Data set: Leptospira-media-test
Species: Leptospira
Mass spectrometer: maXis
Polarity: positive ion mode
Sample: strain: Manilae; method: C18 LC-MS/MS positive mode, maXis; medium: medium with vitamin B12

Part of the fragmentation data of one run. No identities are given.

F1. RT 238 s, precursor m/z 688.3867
mz,RelativeIntensity
89.060,0.57
133.086,1.00
177.111,0.24
239.148,0.11
305.157,0.15
349.183,0.15
393.212,0.20
437.237,0.22
481.262,0.39
525.289,0.20

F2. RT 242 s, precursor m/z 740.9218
mz,RelativeIntensity
89.061,0.47
133.086,1.00
177.112,0.43
305.158,0.12
349.184,0.16
375.201,0.11
393.208,0.15
437.232,0.17
481.266,0.16
525.291,0.21

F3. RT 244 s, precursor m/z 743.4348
mz,RelativeIntensity
89.060,0.48
131.069,0.17
133.086,1.00
177.112,0.59
199.097,0.14
349.187,0.13
393.213,0.28
740.397,0.50
740.894,0.34
741.401,0.24

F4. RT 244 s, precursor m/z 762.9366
mz,RelativeIntensity
89.060,0.37
133.086,1.00
134.091,0.15
175.091,0.12
177.113,0.31
221.136,0.14
437.234,0.14
481.257,0.12
525.291,0.14
569.315,0.13

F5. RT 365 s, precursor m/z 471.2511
mz,RelativeIntensity
120.967,0.11
195.001,0.15
311.256,0.45
312.260,0.11
351.252,0.08
413.204,0.16
429.173,0.08
431.218,1.00
432.217,0.08
447.181,0.44

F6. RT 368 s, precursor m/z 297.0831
mz,RelativeIntensity
225.042,0.43
226.046,0.09
227.021,0.09
265.017,0.20
266.999,0.54
268.000,0.13
281.053,0.21
283.030,1.00
284.030,0.19
285.031,0.13

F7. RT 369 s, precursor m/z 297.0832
mz,RelativeIntensity
91.059,0.10
225.041,0.42
226.044,0.17
265.020,0.20
266.998,0.45
268.000,0.25
281.050,0.39
283.029,1.00
284.029,0.30
285.025,0.14

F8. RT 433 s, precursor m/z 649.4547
mz,RelativeIntensity
649.348,0.04
649.452,1.00

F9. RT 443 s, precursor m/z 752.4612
mz,RelativeIntensity
89.062,0.06
133.084,0.05
177.110,0.06
283.264,0.25
284.266,0.12
349.183,0.03
749.442,0.10
749.943,0.09
750.450,0.04
752.453,1.00

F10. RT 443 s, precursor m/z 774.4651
mz,RelativeIntensity
131.074,0.04
133.084,0.10
283.265,0.33
309.279,0.05
393.214,0.06
771.455,0.16
771.955,0.12
772.451,0.07
772.957,0.06
774.465,1.00

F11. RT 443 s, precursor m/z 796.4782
mz,RelativeIntensity
89.063,0.04
133.085,0.13
283.263,0.37
284.266,0.07
793.472,0.15
793.970,0.11
794.483,0.07
796.477,1.00

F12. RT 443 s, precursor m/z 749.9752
mz,RelativeIntensity
89.061,0.15
133.085,0.29
177.111,0.18
283.265,1.00
284.265,0.34

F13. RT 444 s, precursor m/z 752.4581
mz,RelativeIntensity
89.061,0.06
133.088,0.17
177.113,0.08
283.264,0.47
284.270,0.11
311.302,0.06
437.236,0.06
749.440,0.26
749.945,0.07
752.453,1.00

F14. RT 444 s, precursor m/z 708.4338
mz,RelativeIntensity
89.061,0.05
133.087,0.11
283.265,0.36
284.268,0.07
437.236,0.04
705.419,0.13
705.926,0.07
706.426,0.07
706.929,0.03
708.427,1.00

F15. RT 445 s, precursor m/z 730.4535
mz,RelativeIntensity
133.086,0.19
177.115,0.14
283.264,1.00
284.264,0.34
715.094,0.09
727.427,0.33
727.933,0.37
728.438,0.26

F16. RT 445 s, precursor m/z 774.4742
mz,RelativeIntensity
133.086,0.06
177.114,0.07
283.264,0.46
284.265,0.12
437.240,0.05
481.260,0.06
771.456,0.19
771.960,0.08
772.470,0.05
774.466,1.00

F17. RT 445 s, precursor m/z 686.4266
mz,RelativeIntensity
89.061,0.10
133.088,0.18
283.221,0.10
283.264,1.00
284.266,0.22
419.229,0.10
437.227,0.11
683.398,0.35
683.904,0.28
684.414,0.13

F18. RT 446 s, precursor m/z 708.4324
mz,RelativeIntensity
89.064,0.06
133.089,0.04
177.112,0.05
283.263,0.42
284.268,0.09
437.246,0.04
705.418,0.09
705.920,0.10
706.429,0.07
708.426,1.00

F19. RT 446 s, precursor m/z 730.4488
mz,RelativeIntensity
133.086,0.12
177.113,0.07
283.263,0.49
284.269,0.10
393.212,0.03
727.431,0.14
727.931,0.12
728.430,0.08
728.929,0.05
730.441,1.00

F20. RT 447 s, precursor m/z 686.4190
mz,RelativeIntensity
89.060,0.05
133.085,0.11
177.109,0.06
283.262,0.49
284.269,0.12
309.282,0.04
683.404,0.17
683.903,0.14
684.422,0.04
686.413,1.00

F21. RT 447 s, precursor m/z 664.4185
mz,RelativeIntensity
89.061,0.30
133.086,0.22
177.112,0.20
283.264,1.00
284.268,0.25
339.291,0.33
622.030,0.23
661.388,0.26
661.902,0.32
662.396,0.28

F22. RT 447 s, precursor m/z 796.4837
mz,RelativeIntensity
133.086,0.13
283.229,0.06
283.264,0.47
284.264,0.10
525.280,0.05
569.316,0.05
793.467,0.15
793.970,0.14
794.479,0.10
796.477,1.00

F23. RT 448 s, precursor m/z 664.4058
mz,RelativeIntensity
89.061,0.09
133.086,0.10
283.263,0.54
284.265,0.19
339.288,0.10
622.036,0.15
661.389,0.17
661.891,0.17
662.387,0.08
664.402,1.00

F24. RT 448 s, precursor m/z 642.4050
mz,RelativeIntensity
133.085,0.25
283.218,0.15
283.264,1.00
284.267,0.25
309.279,0.27
437.239,0.14
481.263,0.21
639.379,0.37
639.884,0.29
640.383,0.13

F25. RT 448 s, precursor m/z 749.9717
mz,RelativeIntensity
89.059,0.07
133.085,0.19
177.112,0.12
283.263,1.00
284.263,0.14
419.227,0.05
437.246,0.05
664.896,0.06

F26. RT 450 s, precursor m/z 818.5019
mz,RelativeIntensity
131.073,0.04
133.083,0.10
177.109,0.04
283.264,0.55
284.269,0.15
525.289,0.04
815.477,0.11
815.989,0.06
816.482,0.09
818.491,1.00

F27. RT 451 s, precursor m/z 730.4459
mz,RelativeIntensity
89.059,0.05
133.085,0.08
243.120,0.03
283.263,0.59
284.267,0.13
285.276,0.03
727.435,0.18
727.932,0.11
728.435,0.05
730.440,1.00

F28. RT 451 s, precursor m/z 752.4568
mz,RelativeIntensity
89.060,0.04
133.086,0.14
177.111,0.05
283.263,0.51
284.267,0.14
309.272,0.04
749.439,0.16
749.947,0.14
750.450,0.10
752.452,1.00

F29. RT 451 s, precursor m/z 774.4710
mz,RelativeIntensity
133.085,0.12
177.112,0.07
283.263,0.46
284.265,0.09
481.260,0.06
771.454,0.17
771.960,0.15
772.445,0.06
772.958,0.04
774.465,1.00

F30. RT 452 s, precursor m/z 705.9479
mz,RelativeIntensity
89.061,0.15
133.087,0.18
177.113,0.09
243.123,0.05
283.221,0.05
283.265,1.00
284.266,0.13
309.281,0.05
437.232,0.05
481.269,0.05

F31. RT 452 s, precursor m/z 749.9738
mz,RelativeIntensity
89.060,0.07
133.085,0.28
177.114,0.10
283.264,1.00
284.265,0.17
309.271,0.04
437.240,0.08
481.260,0.08
525.290,0.07
597.292,0.06

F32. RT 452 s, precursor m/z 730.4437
mz,RelativeIntensity
89.060,0.06
133.084,0.09
177.111,0.05
283.264,0.60
284.266,0.11
437.235,0.04
727.434,0.17
727.935,0.17
728.432,0.06
730.441,1.00

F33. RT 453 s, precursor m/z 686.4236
mz,RelativeIntensity
89.061,0.06
133.084,0.19
177.113,0.13
283.264,1.00
284.266,0.23
285.271,0.05
309.287,0.07
683.401,0.23
683.907,0.28
684.400,0.08

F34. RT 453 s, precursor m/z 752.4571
mz,RelativeIntensity
89.061,0.05
133.086,0.09
177.111,0.05
283.263,0.49
284.266,0.11
749.441,0.17
749.949,0.13
750.447,0.08
750.945,0.04
752.452,1.00

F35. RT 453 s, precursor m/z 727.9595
mz,RelativeIntensity
89.063,0.06
131.071,0.05
133.085,0.20
177.106,0.06
255.229,0.06
283.262,1.00
284.258,0.10
305.156,0.07
437.244,0.05
481.261,0.07

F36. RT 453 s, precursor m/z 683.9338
mz,RelativeIntensity
89.061,0.10
133.087,0.20
155.072,0.06
221.138,0.06
283.263,1.00
284.265,0.21
287.148,0.05
309.280,0.10
481.262,0.05
680.401,0.06

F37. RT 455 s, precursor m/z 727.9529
mz,RelativeIntensity
133.084,0.23
177.109,0.05
283.263,1.00
284.266,0.22
309.280,0.10
437.234,0.06
481.260,0.09

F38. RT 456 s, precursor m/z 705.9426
mz,RelativeIntensity
89.059,0.11
133.087,0.17
177.110,0.08
239.238,0.05
283.263,1.00
284.269,0.26
287.146,0.08
309.283,0.15
679.739,0.06

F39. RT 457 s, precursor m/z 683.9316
mz,RelativeIntensity
89.059,0.08
133.086,0.12
177.110,0.08
283.263,1.00
284.263,0.15
437.236,0.08
665.071,0.08

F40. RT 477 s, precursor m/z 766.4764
mz,RelativeIntensity
87.045,0.05
311.294,0.37
313.301,0.07
763.457,0.06
763.962,0.10
766.470,1.00

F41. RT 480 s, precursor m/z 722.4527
mz,RelativeIntensity
89.061,0.05
133.089,0.09
311.296,0.46
312.302,0.10
578.527,0.29
579.527,0.08
719.438,0.14
719.934,0.08
722.443,1.00

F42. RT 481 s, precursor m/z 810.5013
mz,RelativeIntensity
89.058,0.06
133.083,0.08
177.113,0.05
311.297,0.44
312.298,0.10
744.451,0.04
807.478,0.07
810.494,1.00

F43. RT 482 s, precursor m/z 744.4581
mz,RelativeIntensity
89.063,0.06
133.089,0.07
177.114,0.07
311.292,0.29
312.297,0.12
331.179,0.04
741.435,0.06
741.956,0.08
742.448,0.03
744.455,1.00

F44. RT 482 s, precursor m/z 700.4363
mz,RelativeIntensity
89.061,0.05
133.087,0.13
155.073,0.04
311.294,0.36
312.296,0.06
419.222,0.06
697.412,0.08
700.428,1.00

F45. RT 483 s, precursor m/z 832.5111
mz,RelativeIntensity
133.085,0.08
311.293,0.54
312.294,0.12
766.985,0.04
829.415,0.05
829.536,0.06
830.002,0.08
832.513,1.00

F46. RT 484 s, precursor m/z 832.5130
mz,RelativeIntensity
89.058,0.08
133.086,0.07
177.114,0.07
311.293,0.70
312.294,0.10
766.468,0.05
810.489,0.05
829.500,0.11
830.003,0.10
832.509,1.00

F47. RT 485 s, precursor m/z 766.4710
mz,RelativeIntensity
133.085,0.06
177.114,0.04
311.294,0.47
312.299,0.12
349.182,0.03
481.264,0.03
525.292,0.03
763.458,0.07
763.961,0.06
766.466,1.00

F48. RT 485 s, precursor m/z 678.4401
mz,RelativeIntensity
89.058,0.07
133.089,0.09
177.111,0.10
311.294,1.00
312.303,0.14
675.403,0.12
675.908,0.09

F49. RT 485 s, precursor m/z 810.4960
mz,RelativeIntensity
133.088,0.15
221.135,0.05
311.295,0.95
312.299,0.18
481.265,0.07
525.286,0.08
807.482,0.15
807.990,0.13
808.496,0.11
810.495,1.00

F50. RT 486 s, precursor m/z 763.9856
mz,RelativeIntensity
133.086,0.18
311.295,1.00
312.297,0.23
313.299,0.07
525.279,0.08
761.512,0.14

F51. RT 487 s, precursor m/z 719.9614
mz,RelativeIntensity
133.087,0.14
177.115,0.06
311.294,0.81
312.298,0.14
339.295,0.05
375.205,0.07
577.520,1.00
578.527,0.39
579.530,0.08
717.493,0.13

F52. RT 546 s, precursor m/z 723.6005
mz,RelativeIntensity
577.520,0.03
578.534,0.04
579.529,0.13
580.525,0.05
723.601,1.00

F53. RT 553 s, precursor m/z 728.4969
mz,RelativeIntensity
727.496,0.05
728.499,1.00

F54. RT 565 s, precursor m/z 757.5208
mz,RelativeIntensity
140.065,0.05
755.460,0.07
757.518,1.00

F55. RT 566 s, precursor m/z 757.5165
mz,RelativeIntensity
447.292,0.06
755.468,0.11
757.518,1.00

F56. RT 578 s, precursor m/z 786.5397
mz,RelativeIntensity
186.124,0.04
621.423,0.04
786.537,1.00

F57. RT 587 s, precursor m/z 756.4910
mz,RelativeIntensity
87.043,0.05
733.486,0.06
756.493,1.00

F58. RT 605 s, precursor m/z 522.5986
mz,RelativeIntensity
521.286,0.03
522.599,1.00

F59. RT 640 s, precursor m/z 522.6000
mz,RelativeIntensity
276.854,0.07
278.849,0.05
522.598,1.00

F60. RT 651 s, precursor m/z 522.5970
mz,RelativeIntensity
276.854,0.09
278.849,0.07
522.599,1.00

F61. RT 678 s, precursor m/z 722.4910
mz,RelativeIntensity
495.268,0.77
496.269,0.24
551.330,1.00
552.329,0.38
607.392,1.00
608.395,0.43
663.454,0.78
664.458,0.53
685.438,0.67
686.441,0.16

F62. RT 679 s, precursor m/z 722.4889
mz,RelativeIntensity
495.266,0.74
496.268,0.25
551.328,0.90
552.331,0.33
607.392,1.00
608.395,0.45
663.454,0.74
664.455,0.31
685.437,0.57
686.443,0.09
